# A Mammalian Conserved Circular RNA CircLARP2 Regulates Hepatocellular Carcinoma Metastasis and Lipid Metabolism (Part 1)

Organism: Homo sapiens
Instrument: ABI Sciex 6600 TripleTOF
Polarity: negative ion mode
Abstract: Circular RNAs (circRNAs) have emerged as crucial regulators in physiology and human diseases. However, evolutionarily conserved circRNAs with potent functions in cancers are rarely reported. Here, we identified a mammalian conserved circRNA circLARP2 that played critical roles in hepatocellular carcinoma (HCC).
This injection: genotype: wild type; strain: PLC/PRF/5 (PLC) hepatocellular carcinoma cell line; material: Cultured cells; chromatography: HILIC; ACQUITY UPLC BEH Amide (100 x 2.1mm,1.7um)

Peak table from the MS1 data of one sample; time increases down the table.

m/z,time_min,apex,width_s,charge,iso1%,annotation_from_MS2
565.036,4.89,1.5e4,5,-,-,
335.102,4.90,4.5e4,6,-,-,
605.955,4.90,3.5e4,7,1,19,
467.056,4.90,1.5e4,5,-,-,
376.022,4.90,1.4e4,7,-,-,
271.106,4.91,7.8e4,7,1,11,
180.067,4.92,2.5e5,7,-,-,
394.028,4.94,1.7e4,4,1,12,
532.924,4.94,1.3e4,3,-,-,
495.979,4.94,1.2e4,3,-,-,
492.003,4.94,1.2e4,3,-,-,
336.971,4.95,9.0e4,3,-,-,
238.993,4.95,8.3e4,3,-,-,
434.945,4.95,3.8e4,3,1,11,
300.025,4.95,3.0e4,3,1,11,
124.007,4.95,2.8e4,5,-,-,
255.133,4.95,1.3e4,3,-,-,
338.969,4.95,1.2e4,3,-,-,
320.997,4.96,1.4e5,3,1,7,
198.075,4.96,1.4e5,5,1,5,
418.973,4.96,5.0e4,3,-,-,
263.095,4.96,2.2e4,6,1,14,
382.030,4.96,2.0e4,4,-,-,
598.954,4.96,2.0e4,3,-,-,
202.049,4.96,1.8e4,5,-,-,
378.052,4.96,1.5e4,3,-,-,
516.948,4.96,1.4e4,3,-,-,
402.997,4.98,1.1e5,5,1,11,
582.980,4.98,3.6e4,5,-,-,
262.070,4.98,2.9e4,5,-,-,
500.976,4.98,2.4e4,3,-,-,
280.078,4.98,2.1e4,4,1,13,
202.047,4.98,1.6e4,5,-,-,
233.085,4.98,1.6e4,5,1,20,
680.961,4.98,1.5e4,3,-,-,
464.030,4.98,1.3e4,3,-,-,
206.010,4.98,1.2e4,4,-,-,
485.003,4.99,6.7e4,4,1,13,
362.079,4.99,3.6e4,5,1,19,
664.981,4.99,3.3e4,3,1,18,
746.987,4.99,2.7e4,3,-,-,
284.051,4.99,2.5e4,5,1,13,
233.087,4.99,1.8e4,7,1,18,
910.990,4.99,1.0e4,3,-,-,
567.006,5.00,8.8e4,5,1,16,
649.008,5.00,8.1e4,4,1,19,
731.011,5.00,6.2e4,5,-,-,
444.079,5.00,3.5e4,4,1,16,
448.060,5.00,2.7e4,4,-,-,
526.086,5.00,2.1e4,5,1,16,
828.992,5.00,1.0e4,5,1,41,
813.018,5.01,3.3e4,7,1,25,
448.055,5.01,2.5e4,5,-,-,
895.020,5.01,2.0e4,8,-,-,
530.059,5.01,1.8e4,6,-,-,
526.078,5.02,2.0e4,7,-,-,
612.065,5.02,1.2e4,7,1,24,
1059.027,5.02,1.0e4,5,-,-,
704.051,5.03,1.7e4,5,-,-,C18H21F3N3O23-
622.048,5.03,1.3e4,5,1,20,
786.058,5.03,1.3e4,4,1,23,
442.066,5.04,2.2e5,5,1,14,
251.103,5.04,1.9e4,3,-,-,
196.060,5.05,2.5e5,6,1,8,
524.070,5.05,1.8e5,5,1,16,
360.064,5.05,1.6e5,5,1,14,
606.075,5.05,1.4e5,6,1,23,
688.077,5.05,1.3e5,6,1,21,
278.061,5.05,7.5e4,6,1,12,
114.056,5.05,6.4e4,6,1,6,
497.108,5.05,2.1e4,5,1,29,
579.113,5.05,2.1e4,5,1,29,
743.121,5.05,2.0e4,4,1,30,
661.115,5.05,1.7e4,5,1,24,
415.109,5.05,1.3e4,3,1,22,
907.126,5.05,1.2e4,5,-,-,
770.082,5.06,1.1e5,5,1,27,
934.088,5.06,4.3e4,5,1,31,
1180.088,5.06,1.4e4,5,-,-,
225.026,5.06,1.2e4,6,-,-,
852.079,5.07,5.9e4,6,1,28,
1098.096,5.07,2.1e4,5,1,31,
1180.105,5.07,1.0e4,7,1,45,
1016.092,5.09,2.4e4,7,1,40,
142.020,5.10,7.8e4,22,-,-,
225.023,5.10,1.1e4,4,-,-,
143.020,5.11,1.7e4,29,-,-,
128.035,5.13,8.9e4,3,-,-,
374.042,5.13,6.2e4,3,-,-,
784.062,5.13,4.1e4,4,1,30,
642.040,5.13,3.8e4,3,-,-,
292.040,5.13,3.8e4,5,-,-,
724.033,5.13,2.8e4,5,1,23,
806.039,5.13,1.9e4,4,1,29,
314.020,5.13,1.9e4,3,-,-,
539.046,5.13,1.4e4,4,-,-,
703.053,5.13,1.1e4,4,-,-,
210.038,5.14,1.5e5,3,-,-,
456.047,5.14,7.4e4,3,1,17,
620.053,5.14,6.1e4,3,-,-,
702.062,5.14,6.1e4,3,-,-,
478.027,5.14,3.6e4,4,1,19,
560.032,5.14,3.4e4,4,-,-,
866.061,5.14,2.6e4,5,1,35,
888.046,5.14,1.9e4,4,-,-,
1030.068,5.14,1.3e4,4,-,-,
223.020,5.15,1.1e6,24,1,6,
396.023,5.15,1.7e4,5,1,20,
717.044,5.17,6.0e4,7,-,-,
228.048,5.17,2.5e4,4,-,-,
146.047,5.17,1.6e4,3,-,-,
556.061,5.17,1.5e4,3,1,13,
474.056,5.17,1.1e4,3,-,-,
305.022,5.18,3.3e6,23,1,6,
387.025,5.18,3.0e6,21,-,-,
551.030,5.18,2.2e6,16,-,-,
141.017,5.18,2.1e6,30,-,-,
633.034,5.18,2.0e6,16,-,-,
797.042,5.18,7.6e5,15,1,18,
880.048,5.18,9.0e4,15,-,-,
635.039,5.18,6.1e4,18,-,-,
470.032,5.19,1.8e5,19,1,22,
1126.058,5.19,4.0e4,13,-,-,
1125.558,5.20,1.8e4,12,1,20,
715.037,5.21,1.6e6,15,-,-,
388.028,5.21,2.1e5,22,1,26,
553.035,5.21,6.3e4,13,-,-,
469.028,5.23,2.0e6,18,-,-,
961.045,5.23,3.1e5,13,1,26,
634.039,5.23,2.5e5,17,-,-,
920.049,5.23,2.8e4,9,2,57,
1166.055,5.23,2.6e4,9,1,40,
1125.055,5.24,1.3e5,13,-,-,
1002.052,5.24,3.3e4,11,2,60,
1043.558,5.24,2.1e4,9,1,19,
1084.560,5.24,1.9e4,7,1,24,
1166.561,5.24,1.7e4,8,1,18,
304.072,5.24,1.2e4,24,-,-,
879.043,5.25,4.5e5,15,-,-,
716.043,5.25,2.6e5,16,1,24,
1084.050,5.25,3.1e4,6,1,30,
385.813,5.25,1.3e4,20,-,-,
838.056,5.25,1.1e4,5,1,17,
1043.051,5.26,2.0e5,14,1,27,
307.026,5.26,4.7e4,23,-,-,
881.052,5.26,3.2e4,15,1,21,
1067.006,5.26,2.6e4,16,-,-,
963.054,5.26,2.2e4,10,-,-,
961.545,5.26,1.8e4,3,-,-,
225.024,5.26,1.5e4,12,-,-,
1127.055,5.26,1.3e4,14,-,-,
636.046,5.26,1.1e4,15,1,23,
140.582,5.26,1.1e4,16,-,-,
554.039,5.26,9.9e3,11,-,-,
552.035,5.26,2.7e5,17,-,-,
799.045,5.26,3.8e4,16,1,24,
1149.017,5.26,1.7e4,13,-,-,
1085.060,5.27,1.2e4,10,-,-,
904.009,5.30,9.9e3,18,-,-,
1067.019,5.33,2.5e4,17,-,-,
903.008,5.35,3.8e4,18,-,-,
1149.005,5.35,1.5e4,7,-,-,
985.010,5.36,3.6e4,17,1,28,
471.036,5.37,2.0e4,4,-,-,
492.988,5.37,1.4e4,12,-,-,
821.003,5.38,4.4e4,17,1,22,
410.987,5.38,1.9e4,8,-,-,
649.007,5.38,1.0e4,14,-,-,
739.001,5.40,3.9e4,13,1,19,
427.020,5.40,1.4e4,12,1,19,
328.984,5.41,1.2e4,10,-,-,
656.994,5.42,3.2e4,14,-,-,
574.993,5.42,2.8e4,13,1,22,
345.014,5.43,2.4e4,12,1,13,
410.985,5.45,2.1e4,6,-,-,
263.012,5.46,1.4e4,11,-,-,
60.017,5.47,1.9e4,120,-,-,
334.047,5.52,5.8e4,3,1,11,
416.052,5.52,5.4e4,2,-,-,
252.046,5.52,3.4e4,3,-,-,
498.051,5.52,2.3e4,4,-,-,
212.055,5.52,2.1e4,3,-,-,
527.080,5.52,2.0e4,3,-,-,
170.043,5.53,1.5e5,3,-,-,
392.103,5.53,5.5e4,2,-,-,
474.103,5.53,3.7e4,3,-,-,
585.134,5.53,1.8e4,2,-,-,
293.003,5.53,1.4e4,3,-,-,
199.070,5.54,6.9e5,3,1,5,
421.127,5.54,1.3e5,3,-,-,
532.157,5.54,8.0e4,2,-,-,
503.130,5.54,4.9e4,3,-,-,
310.099,5.54,4.4e4,2,-,-,
211.001,5.55,7.8e4,4,1,4,C5H8O7P-
352.115,5.55,2.0e4,3,-,-,
322.032,5.55,1.4e4,3,-,-,
246.058,5.55,9.8e3,4,-,-,
311.098,5.57,5.6e4,5,1,12,
400.144,5.57,4.2e4,4,1,17,
161.045,5.57,2.7e4,5,1,7,
88.040,5.58,3.7e5,7,1,3,
241.090,5.58,3.1e5,3,-,-,
364.051,5.58,9.7e3,5,1,14,
283.111,5.59,1.1e6,5,1,5,
442.165,5.59,9.6e4,5,-,-,
265.100,5.59,2.6e4,5,-,-,
436.160,5.60,4.7e4,7,1,15,
212.064,5.60,2.1e4,5,1,13,
443.163,5.60,1.3e4,5,1,26,
858.419,5.62,1.7e4,4,1,37,
288.080,5.62,1.7e4,6,-,-,
152.044,5.62,1.4e4,6,1,8,
135.029,5.64,2.5e4,10,1,5,
149.046,5.65,1.3e4,5,1,5,
271.101,5.67,4.7e4,4,-,-,
269.097,5.67,2.1e4,3,-,-,
239.076,5.68,5.3e4,5,1,8,C8H15O8-
358.135,5.69,1.4e4,4,-,-,C12H24NO11-
200.054,5.70,2.2e4,9,-,-,
257.085,5.70,2.0e4,5,-,-,
259.090,5.71,8.8e5,9,1,6,
119.054,5.72,2.3e4,13,-,-,
541.169,5.72,1.4e4,7,1,20,
400.131,5.73,4.4e4,6,1,15,
275.064,5.73,1.3e4,9,-,-,
406.183,5.73,1.1e4,5,1,19,
430.156,5.75,2.7e5,5,1,14,
595.141,5.75,2.0e4,5,1,25,C20H24N10O10P-
311.097,5.75,1.9e4,5,1,17,
332.125,5.75,1.5e4,5,-,-,
161.046,5.75,1.1e4,5,1,12,
118.050,5.78,6.2e5,13,-,-,
173.093,5.80,5.4e4,7,1,7,
314.131,5.80,1.7e4,5,1,15,
245.043,5.81,8.4e5,3,1,4,C6H14O8P-
386.083,5.81,5.6e4,3,1,10,
152.995,5.81,1.1e4,3,-,-,
896.483,5.83,5.1e4,5,1,44,
215.064,5.83,2.4e4,7,-,-,
74.024,5.85,3.9e5,13,1,2,
290.087,5.87,1.7e4,5,-,-,
171.038,5.87,1.0e4,6,1,9,
447.207,5.88,1.4e4,7,-,-,C18H31N4O9-
165.040,5.88,1.3e4,37,-,-,
155.046,5.89,1.6e4,15,1,8,C6H7N2O3-
162.078,5.89,1.3e4,6,1,9,
162.076,5.90,1.4e4,6,1,9,
128.035,5.90,1.1e4,4,1,6,
217.120,5.92,1.3e4,4,-,-,
460.167,5.92,1.1e4,5,-,-,
501.191,5.97,1.2e4,5,1,17,
195.050,5.98,6.4e4,13,1,6,
61.988,6.03,1.4e4,23,1,5,
164.039,6.05,1.4e4,9,-,-,
548.255,6.06,1.4e4,3,1,23,
145.061,6.08,1.3e4,7,1,6,
392.167,6.10,4.1e4,5,1,11,C15H26N3O9-
104.035,6.12,1.7e4,10,-,-,C3H6NO3-
1054.554,6.15,3.2e4,3,1,45,
277.085,6.16,4.2e4,5,1,10,C10H17N2O5S-
797.416,6.16,2.7e4,3,1,35,
245.075,6.20,4.2e4,4,1,6,
231.060,6.20,2.9e4,4,1,8,
316.113,6.21,1.8e5,5,1,9,C8H20NO6P [M+CH3COO]-
361.137,6.21,4.5e4,4,1,12,
375.151,6.21,2.7e4,6,1,15,
291.061,6.21,1.1e4,6,-,-,
152.996,6.21,9.9e3,6,-,-,
242.079,6.22,4.4e5,5,1,6,C7H17NO6P-
78.959,6.22,1.9e4,5,-,-,
197.022,6.22,1.6e4,5,-,-,C5H10O6P-
256.095,6.22,1.5e4,5,-,-,C8H19NO6P-
316.116,6.23,2.1e5,5,1,8,C8H20NO6P [M+CH3COO]-
171.006,6.23,2.8e4,5,1,5,
433.193,6.23,1.6e4,4,1,22,
428.108,6.23,1.5e4,5,-,-,
289.104,6.27,1.0e4,8,-,-,
247.039,6.29,4.6e4,6,-,-,C8H11N2O5S-
183.041,6.30,2.1e4,8,1,8,
378.151,6.31,3.2e4,4,-,-,
422.177,6.33,3.6e4,4,1,16,C16H28N3O10-
367.105,6.34,1.4e5,5,1,11,
309.107,6.34,3.3e4,6,1,15,C14H17N2O6-
366.108,6.34,2.7e4,6,-,-,
308.098,6.34,2.6e4,9,-,-,
131.082,6.34,2.3e4,6,-,-,
61.988,6.34,1.8e4,7,-,-,
534.241,6.34,1.8e4,4,1,29,
164.039,6.34,1.8e4,5,-,-,
128.035,6.34,1.8e4,6,-,-,
339.087,6.34,1.1e4,5,-,-,
383.114,6.34,9.8e3,7,-,-,C14H20N6O5S [M-H]-
179.056,6.35,1.8e6,5,1,5,
239.076,6.35,2.0e5,5,1,8,
161.046,6.35,1.2e5,5,1,6,
331.111,6.35,7.7e4,5,1,15,histidine; C6H9N3O2 [2M+Na-2H]-
245.115,6.35,5.3e4,6,-,-,C10H17N2O5-
137.036,6.35,2.3e4,4,1,6,
168.078,6.35,1.6e4,4,-,-,
174.088,6.35,1.4e4,6,-,-,
374.084,6.35,1.2e4,5,-,-,
177.041,6.35,1.0e4,4,-,-,
154.062,6.36,6.5e5,5,1,5,
359.119,6.36,3.8e4,4,1,28,C12H23O12-
155.063,6.36,3.3e4,5,1,9,
93.046,6.36,1.8e4,5,-,-,
177.038,6.36,1.2e4,5,-,-,
182.022,6.36,1.1e4,4,-,-,
159.029,6.36,9.9e3,4,-,-,
391.100,6.37,4.2e4,3,-,-,
333.059,6.37,1.6e4,6,-,-,
214.048,6.39,2.3e6,4,1,4,C5H13NO6P-
78.959,6.39,5.2e4,5,-,-,
140.011,6.39,4.1e4,5,-,-,
152.995,6.39,2.6e4,5,-,-,
467.058,6.41,1.0e4,5,-,-,
688.124,6.42,3.0e4,4,-,-,
925.160,6.42,2.2e4,5,-,-,
451.086,6.43,1.3e5,4,1,12,
556.167,6.43,2.0e4,7,1,27,
218.067,6.45,1.1e4,5,-,-,C8H12NO6-
433.192,6.46,1.7e4,5,-,-,
117.019,6.47,8.7e4,4,1,3,
391.098,6.47,4.3e4,3,1,13,
73.029,6.47,3.1e4,4,-,-,
338.048,6.47,1.8e4,3,-,-,C10H16N3O6S2-
634.069,6.50,1.1e4,3,-,-,
331.113,6.53,9.9e4,6,1,14,histidine; C6H9N3O2 [2M+Na-2H]-
188.056,6.58,2.8e5,3,1,5,
170.046,6.58,2.8e4,4,1,9,
144.067,6.58,1.5e4,3,1,7,
267.072,6.63,1.7e4,7,1,12,C9H15O9-
146.046,6.65,6.2e5,5,1,3,
128.035,6.65,1.7e5,5,-,-,
102.056,6.65,6.5e4,5,1,4,
445.158,6.65,5.7e4,3,1,16,
315.080,6.65,3.2e4,4,1,12,
446.159,6.65,1.0e4,6,-,-,
174.040,6.67,2.0e6,4,1,4,
130.051,6.67,1.4e5,5,1,5,
114.019,6.67,5.8e4,4,1,6,
156.030,6.67,5.1e4,5,1,6,
343.073,6.67,2.0e4,4,1,16,
115.003,6.67,1.3e4,5,1,8,
88.040,6.68,5.7e4,5,1,4,
371.070,6.68,1.7e4,4,-,-,
231.062,6.69,2.5e5,6,1,8,
187.070,6.69,1.2e4,4,-,-,C7H11N2O4-
275.089,6.71,1.6e4,5,1,18,C10H15N2O7-
405.162,6.72,1.4e4,4,-,-,C15H25N4O9-
187.074,6.72,1.2e4,5,-,-,C7H11N2O4-
261.072,6.74,4.7e5,3,-,-,
129.019,6.74,3.1e4,10,1,6,
147.030,6.75,4.5e4,9,1,6,
331.161,6.76,1.3e4,5,1,17,
335.074,6.78,3.1e4,4,1,9,
132.031,6.78,1.6e4,7,1,4,C4H6NO4-
243.062,6.78,1.3e4,4,-,-,
472.238,6.79,1.1e4,4,1,24,
664.118,6.81,1.5e4,4,1,24,
154.062,6.82,6.4e4,10,-,-,
435.172,6.83,3.8e4,4,1,14,C16H27N4O10-
428.213,6.85,6.2e4,5,1,18,
231.099,6.85,3.9e4,4,1,8,C9H15N2O5-
61.989,6.85,1.0e4,33,-,-,
302.098,6.86,9.4e4,4,1,9,C11H16N3O7-
160.061,6.86,1.2e4,5,1,8,
506.210,6.86,1.0e4,5,1,21,
225.099,6.88,3.3e4,4,1,8,C9H13N4O3-
361.172,6.88,2.1e4,3,1,15,C14H25N4O7-
375.040,6.91,2.5e4,6,1,17,
353.059,6.92,4.7e5,3,1,11,
177.035,6.92,3.2e4,5,1,7,
60.993,6.93,1.1e4,35,-,-,
272.053,6.94,1.1e4,10,-,-,C7H15NO8P-
307.113,6.98,3.1e4,5,1,14,C11H19N2O8-
492.195,6.99,2.9e4,4,-,-,
258.038,7.01,2.1e4,7,1,8,
247.093,7.03,6.0e4,7,1,9,C9H15N2O6-
421.156,7.03,3.5e4,5,1,15,
133.014,7.05,4.6e4,13,-,-,
185.057,7.08,4.5e4,5,1,7,
203.068,7.08,1.9e4,6,1,10,
128.035,7.08,1.8e4,7,-,-,
522.205,7.09,1.3e4,5,1,24,
129.020,7.10,5.0e4,5,1,5,
173.009,7.10,4.2e4,5,1,5,
85.029,7.10,2.0e4,5,1,5,
233.077,7.15,3.4e4,7,1,8,
478.181,7.15,1.8e4,4,1,16,C17H28N5O11-
405.162,7.17,2.5e4,4,1,16,C15H25N4O9-
448.167,7.18,1.2e4,4,1,20,
343.091,7.19,5.3e4,6,1,10,C10H20N2O9P-
260.089,7.19,1.4e4,4,1,9,
296.037,7.20,1.0e5,7,1,8,C8H14N3O5S2-
229.081,7.20,2.2e4,4,1,11,
243.027,7.24,1.8e5,8,1,5,
556.137,7.24,1.7e4,3,1,17,
219.064,7.24,1.4e4,4,-,-,
604.057,7.25,2.6e4,3,1,18,
